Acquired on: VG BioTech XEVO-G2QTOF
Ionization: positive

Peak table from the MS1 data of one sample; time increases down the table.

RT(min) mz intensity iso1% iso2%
5.89 973.536 5.3e2 57 30
5.89 171.092 4.9e2 - -
5.89 1169.939 4.6e2 - -
5.89 1154.456 4.1e2 - -
5.89 551.205 3.6e2 - -
5.89 736.300 3.1e2 - -
5.89 1134.476 7.2e2 - -
5.89 514.322 3.5e2 - -
5.89 265.159 6.5e2 - -
5.89 471.269 4.7e2 - -
5.89 1173.503 3.8e2 43 -
5.89 1055.525 3.5e2 - -
5.89 1135.418 3.3e2 - -
5.89 612.200 3.0e2 - -
5.89 1017.481 5.2e2 65 -
5.89 623.178 6.2e2 - -
5.89 612.292 3.6e2 - -
5.90 151.075 6.2e2 - -
5.90 452.260 5.9e2 - -
5.90 551.227 3.5e2 - -
5.90 612.272 4.2e2 - -
5.90 603.274 3.4e2 - -
5.90 1170.971 3.1e2 - -
5.91 434.235 4.8e2 - -
5.91 1037.477 4.1e2 - -
5.91 955.521 3.9e2 - -
5.91 1091.546 3.3e2 - -
5.91 171.089 5.0e2 - -
5.91 452.256 4.8e2 - -
5.91 488.264 4.8e2 - -
5.92 433.246 5.5e2 - -
5.92 265.161 4.9e2 - -
5.92 624.198 3.6e2 - -
5.92 1053.463 8.0e2 - -
5.92 283.164 6.8e2 - -
5.93 1035.440 3.1e2 - -
5.93 603.273 3.1e2 - -
5.93 602.247 3.9e2 - -
5.93 1071.531 7.8e2 - -
5.93 470.250 5.9e2 - -
